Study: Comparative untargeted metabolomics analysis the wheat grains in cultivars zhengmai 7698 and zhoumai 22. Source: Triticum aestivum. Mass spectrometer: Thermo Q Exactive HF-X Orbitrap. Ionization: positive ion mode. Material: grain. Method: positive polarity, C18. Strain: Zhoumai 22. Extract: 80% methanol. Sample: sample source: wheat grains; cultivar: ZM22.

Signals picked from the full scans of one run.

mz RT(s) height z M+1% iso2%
703.476 603 7.3e6 1 45 -
409.162 603 5.8e6 - - -
301.075 603 5.8e6 - - -
1107.776 603 5.1e6 - - -
395.257 603 4.8e6 - - -
776.520 603 4.2e6 - - -
800.579 603 3.9e6 - - -
387.182 604 1.5e7 1 22 -
447.269 604 9.1e6 - - -
435.323 604 7.2e6 1 35 -
303.249 604 6.2e6 - - -
185.115 604 5.3e6 - - -
227.116 604 5.2e6 - - -
409.271 604 1.6e7 1 25 -
429.297 604 9.5e6 - - -
687.480 604 8.0e6 1 55 -
529.174 604 6.3e6 1 30 -
485.361 604 6.2e6 - - -
437.360 605 2.1e7 1 27 -
441.253 605 9.0e6 - - -
401.302 605 7.4e6 1 25 -
455.169 605 7.2e6 - - -
437.193 605 5.4e6 - - -
445.292 605 4.0e6 - - -
532.337 605 1.6e7 1 26 -
510.356 605 1.4e7 1 31 -
523.157 605 6.5e6 - - -
278.246 605 5.9e6 - - -
410.762 605 5.3e6 - - -
539.542 605 4.6e6 - - -
597.161 606 6.8e6 - - -
665.149 606 5.5e6 - - -
822.564 606 4.0e6 - - -
366.373 606 6.9e6 1 29 -
451.318 606 6.4e6 1 35 -
710.518 606 6.3e6 1 54 -
353.245 606 5.3e6 - - -
479.387 606 4.4e6 1 38 -
355.282 606 4.0e6 - - -
388.355 607 1.5e7 1 29 -
570.353 607 1.1e7 1 35 -
548.371 608 9.7e6 1 31 -
671.485 608 7.8e6 - - -
250.178 608 4.2e6 - - -
872.538 608 1.3e7 1 51 -
587.429 608 7.9e6 1 46 -
1096.046 608 6.9e6 1 89 34
408.308 608 5.5e6 1 38 -
183.063 609 6.9e6 - - -
874.552 609 6.5e6 1 48 -
509.345 609 6.4e6 - - -
167.023 609 4.8e6 - - -
425.378 609 3.9e6 - - -
313.211 609 5.6e6 - - -
227.125 609 5.3e6 - - -
504.306 610 1.3e7 1 24 -
392.313 610 8.5e6 1 26 -
482.324 610 7.5e6 1 32 -
497.323 610 6.4e6 1 35 -
135.033 610 5.3e6 - - -
291.268 611 1.5e7 1 22 -
181.038 611 8.1e6 - - -
371.294 611 6.3e6 1 29 -
635.465 611 4.7e6 - - -
445.271 612 2.0e7 1 31 -
288.922 612 1.7e7 - - -
385.226 612 5.5e6 - - -
543.350 612 4.7e6 - - -
573.147 612 1.0e7 1 42 32
423.289 612 3.9e6 - - -
362.926 613 1.3e7 - - -
479.313 613 1.2e7 - - -
220.935 613 1.0e7 - - -
409.271 613 7.0e6 1 35 -
459.248 613 6.9e6 1 22 -
424.897 613 5.9e6 - - -
351.287 613 4.7e6 - - -
356.909 614 4.3e6 - - -
861.512 614 8.3e6 1 53 23
1175.868 614 7.8e6 1 75 32
463.318 614 4.7e6 1 36 -
481.329 615 7.7e6 - - -
667.415 615 5.6e6 1 49 -
801.548 615 1.3e7 1 48 22
397.383 615 7.4e6 1 33 -
421.329 616 6.4e6 1 26 -
430.914 616 1.8e7 - - -
495.365 616 8.8e6 1 32 -
294.939 616 7.3e6 - - -
353.246 616 7.2e6 1 27 -
256.079 616 5.9e6 - - -
615.402 616 4.2e6 1 44 -
467.313 617 2.6e7 1 30 -
405.297 617 1.9e7 1 25 -
555.267 617 1.4e7 1 23 -
876.570 617 1.3e7 1 49 -
425.341 617 1.1e7 1 31 -
498.901 617 1.0e7 - - -
566.888 617 7.4e6 - - -
375.227 617 3.8e6 - - -
546.353 618 1.6e7 1 25 -
533.285 618 1.1e7 1 29 -
561.376 618 6.6e6 1 37 -
634.876 618 6.1e6 - - -
431.313 618 5.5e6 - - -
525.374 618 5.0e6 - - -
504.343 618 4.9e6 1 31 -
702.863 618 4.8e6 - - -
270.279 619 1.0e7 1 19 -
292.261 619 1.0e7 1 20 -
351.228 619 7.7e6 - - -
345.238 619 4.7e6 - - -
315.229 619 5.4e6 - - -
631.469 620 1.9e7 1 47 -
545.342 620 7.9e6 - - -
641.149 620 6.3e6 - - -
483.367 620 5.2e6 - - -
647.486 621 8.4e6 1 44 -
504.446 621 4.6e6 - - -
447.323 621 2.5e7 1 29 -
610.540 621 1.6e7 1 42 -
503.371 621 1.0e7 1 31 -
687.479 621 7.6e6 1 44 -
505.174 621 7.2e6 - - -
669.470 621 6.9e6 1 56 -
471.344 621 4.4e6 - - -
482.360 621 4.2e6 - - -
830.554 621 3.9e6 - - -
683.483 622 1.8e7 1 46 -
911.730 622 1.8e7 1 60 20
951.725 622 1.5e7 1 58 -
893.718 622 1.5e7 1 67 19
1208.003 622 1.3e7 - - -
749.507 622 6.3e6 1 47 -
715.407 622 5.9e6 1 39 -
677.460 622 5.5e6 - - -
951.602 622 5.5e6 1 41 -
535.360 622 5.5e6 1 43 -
593.516 622 5.3e6 - - -
1210.009 622 4.6e6 - - -
647.421 622 2.6e7 1 30 -
551.434 622 1.9e7 1 37 -
685.465 622 1.5e7 1 41 -
259.245 622 1.3e7 1 16 -
857.656 622 9.6e6 1 51 -
573.417 622 8.7e6 - - -
762.590 622 8.5e6 - - -
603.534 622 8.2e6 - - -
295.195 622 7.7e6 - - -
1086.804 622 7.2e6 1 59 -
363.182 622 6.5e6 - - -
641.404 622 6.0e6 1 47 -
418.329 622 5.1e6 - - -
616.546 622 4.8e6 - - -
709.479 622 4.3e6 - - -
1082.773 622 4.2e6 1 74 -
778.534 622 4.1e6 - - -
993.629 622 4.1e6 1 56 -
757.557 622 3.9e6 - - -
375.296 623 1.4e7 1 32 18
345.231 623 1.4e7 1 18 -
583.460 623 7.0e6 1 46 -
789.513 623 6.5e6 1 55 -
343.269 623 6.0e6 - - -
497.343 623 4.9e6 - - -
361.280 623 4.7e6 - - -
403.318 623 4.6e6 - - -
599.508 623 4.1e6 - - -
373.226 623 4.0e6 - - -
661.465 623 1.7e7 1 48 -
716.522 623 1.0e7 1 73 23
389.339 623 8.4e6 1 23 -
615.447 623 7.3e6 - - -
395.208 623 7.1e6 1 30 -
267.157 623 5.6e6 - - -
405.334 623 3.8e6 - - -
615.542 624 1.0e7 - - -
1209.006 624 1.0e7 - - -
927.725 624 9.7e6 1 45 -
477.298 624 5.2e6 - - -
350.303 624 4.5e6 - - -
349.272 624 4.3e6 - - -
667.527 624 4.1e6 - - -
495.308 625 8.3e6 1 34 -
450.307 625 8.1e6 - - -
407.367 625 5.0e6 - - -
780.595 625 4.9e6 1 50 -
783.397 625 4.2e6 - - -
479.313 625 2.3e7 1 32 -
539.392 625 1.5e7 1 35 -
425.377 625 1.2e7 1 35 -
562.164 625 7.6e6 - - -
347.294 625 5.9e6 - - -
573.162 625 5.7e6 - - -
507.365 626 8.2e6 1 41 -
431.169 626 7.9e6 - - -
949.710 626 6.8e6 - - -
499.156 626 6.0e6 - - -
548.295 626 3.9e6 - - -
721.356 626 8.9e6 1 49 -
787.509 626 6.8e6 - - -
335.292 626 6.6e6 - - -
517.328 626 4.2e6 - - -
433.404 627 2.2e7 1 36 -
467.350 627 1.1e7 1 39 -
369.242 627 4.7e6 - - -
448.260 627 4.0e6 - - -
515.275 627 3.9e6 - - -
463.261 627 2.3e7 1 35 -
233.117 627 1.5e7 - - -
207.102 627 1.4e7 - - -
481.365 627 1.2e7 1 31 -
343.227 627 1.1e7 1 23 -
339.289 627 7.1e6 1 28 -
289.180 627 5.9e6 - - -
409.346 628 6.1e6 1 39 -
221.117 628 5.3e6 - - -
356.292 628 5.3e6 - - -
301.180 628 4.3e6 - - -
786.505 629 1.4e7 - - -
379.318 629 1.2e7 1 31 -
732.626 629 1.4e7 1 44 -
429.297 629 1.0e7 1 27 -
455.334 629 8.4e6 1 37 -
599.464 629 7.3e6 1 39 -
798.563 629 7.0e6 - - -
424.897 629 5.0e6 - - -
430.914 630 1.5e7 - - -
498.902 630 7.8e6 - - -
443.269 630 5.1e6 - - -
413.303 630 5.1e6 - - -
995.591 630 4.7e6 - - -
828.473 630 4.5e6 1 55 -
565.567 630 4.3e6 - - -
415.222 630 2.1e7 1 22 -
288.922 630 1.5e7 - - -
505.191 630 5.9e6 - - -
341.305 631 2.8e7 1 28 -
443.352 631 2.4e7 1 32 -
368.247 631 2.2e7 1 23 -
400.274 631 1.1e7 1 21 -
585.449 631 5.2e6 - - -
634.876 631 4.8e6 - - -
707.169 632 2.3e7 1 62 43
374.264 632 1.4e7 1 21 -
748.621 632 9.3e6 1 47 -
664.584 632 8.4e6 1 43 -
566.888 632 7.0e6 - - -
405.276 632 6.8e6 - - -
322.251 632 5.2e6 - - -
574.492 633 4.0e6 - - -
301.141 633 1.9e7 1 22 -
503.443 633 1.5e7 - - -
467.244 633 1.4e7 1 33 -
463.281 633 1.1e7 1 32 -
930.226 633 4.8e6 1 80 -
614.341 633 4.4e6 - - -
677.532 633 4.4e6 - - -
696.553 633 3.9e6 - - -
451.318 634 8.4e6 1 34 -
284.319 634 7.4e6 - - -
306.303 634 6.6e6 - - -
718.647 634 6.5e6 1 56 -
667.455 634 4.5e6 1 49 -
531.189 634 7.2e6 - - -
181.050 634 6.2e6 - - -
321.210 635 1.5e7 1 19 -
766.532 635 1.4e7 1 38 15
391.284 635 1.3e7 1 22 -
663.481 635 9.7e6 1 46 -
163.039 635 9.2e6 - - -
792.550 635 8.8e6 1 43 -
389.197 635 8.0e6 1 20 -
487.279 635 6.3e6 - - -
776.567 635 6.1e6 1 37 -
495.308 635 5.9e6 1 38 -
820.547 635 5.4e6 1 43 -
425.323 635 4.4e6 - - -
929.225 635 4.4e6 - - -
799.567 635 4.1e6 - - -
767.439 635 3.9e6 1 51 -
699.452 636 1.6e7 1 40 -
497.279 636 1.5e7 1 31 -
770.569 636 1.1e7 1 62 -
603.466 636 1.0e7 1 41 -
149.023 636 8.7e6 - - -
369.285 636 8.3e6 1 41 -
855.206 636 6.2e6 1 70 66
625.448 636 5.9e6 - - -
385.262 636 5.0e6 - - -
339.221 636 4.5e6 - - -
600.496 636 4.3e6 - - -
775.533 636 4.2e6 - - -
609.484 636 3.8e6 - - -
760.486 636 2.7e7 1 45 -
519.261 636 2.1e7 1 31 -
764.564 636 1.5e7 1 42 -
754.535 636 1.1e7 1 42 -
573.488 636 9.5e6 - - -
457.184 636 7.0e6 - - -
745.555 636 6.5e6 - - -
453.371 636 4.8e6 - - -
419.349 636 4.8e6 - - -
355.260 636 4.2e6 - - -
615.437 636 4.1e6 1 54 -
835.427 636 4.0e6 - - -
935.730 637 2.6e7 1 61 -
784.487 637 1.7e7 1 49 -
463.318 637 1.5e7 1 35 -
667.164 637 6.3e6 - - -
743.462 637 6.2e6 - - -
1106.774 637 6.1e6 1 55 54
525.172 637 5.4e6 - - -
409.754 637 4.4e6 - - -
371.293 637 3.9e6 - - -
629.511 637 8.0e6 1 45 -
467.387 637 7.9e6 1 34 -
441.335 637 5.7e6 - - -
551.503 637 3.8e6 - - -
870.523 638 1.4e7 1 55 -
256.264 638 1.3e7 1 21 -
599.177 638 7.2e6 - - -
797.585 638 4.6e6 - - -
750.563 638 4.5e6 - - -
685.535 638 1.1e7 1 37 -
736.489 638 1.0e7 1 41 -
671.485 638 9.6e6 - - -
679.518 638 4.1e6 - - -
593.502 638 3.9e6 - - -
267.268 640 1.6e7 - - -
714.506 640 1.2e7 1 47 -
376.341 640 1.1e7 - - -
378.290 640 1.0e7 2 60 -
665.496 640 1.0e7 1 55 -
403.279 640 6.9e6 - - -
793.668 640 6.2e6 - - -
833.539 640 4.7e6 - - -
593.598 640 4.6e6 1 52 -
465.249 640 4.5e6 - - -
732.554 640 2.0e7 1 47 14
371.316 640 1.4e7 1 23 -
397.272 640 1.1e7 - - -
485.361 640 9.5e6 1 39 -
427.289 640 7.4e6 - - -
592.397 640 6.4e6 - - -
355.251 640 5.3e6 - - -
571.220 640 5.3e6 - - -
511.255 640 4.7e6 - - -
353.787 641 1.0e7 - - -
299.294 641 9.6e6 - - -
722.681 641 9.1e6 1 44 -
221.624 641 8.0e6 - - -
142.123 641 6.5e6 - - -
439.318 641 5.9e6 - - -
128.107 641 4.7e6 - - -
356.909 641 4.5e6 - - -
533.237 641 4.4e6 - - -
744.663 641 1.1e7 1 58 -
170.154 641 9.4e6 - - -
517.273 641 7.7e6 - - -
533.381 641 5.8e6 - - -
752.571 641 4.9e6 - - -
737.612 641 4.9e6 - - -
532.941 641 4.6e6 - - -
226.217 642 2.4e7 1 13 -
184.170 642 1.3e7 - - -
348.266 642 1.0e7 - - -
221.627 642 9.8e6 - - -
630.478 642 7.8e6 - - -
135.117 642 7.4e6 - - -
268.300 642 6.9e6 - - -
381.235 642 6.3e6 - - -
205.195 642 5.8e6 - - -
163.148 642 5.4e6 - - -
237.221 642 5.3e6 - - -
292.300 642 4.5e6 - - -
240.232 642 2.6e7 1 22 -
268.263 642 2.1e7 1 17 -
212.201 642 1.8e7 1 15 -
198.185 642 1.7e7 1 14 -
702.601 642 7.5e6 1 42 -
121.101 642 5.6e6 - - -
114.092 642 5.0e6 - - -
191.180 642 4.7e6 - - -
167.143 642 4.5e6 - - -
177.164 642 4.2e6 - - -
316.320 642 3.8e6 - - -
254.248 643 2.7e7 1 16 -
333.277 643 9.4e6 - - -
156.138 643 8.3e6 - - -
149.133 643 6.3e6 - - -
311.296 643 5.5e6 - - -
331.915 643 4.8e6 - - -
468.268 643 4.2e6 - - -
329.284 643 3.9e6 - - -
685.465 644 7.0e6 1 45 -
437.193 644 4.5e6 - - -
410.311 644 4.1e6 - - -
740.564 645 2.1e7 1 44 -
1003.245 645 4.1e6 1 81 -
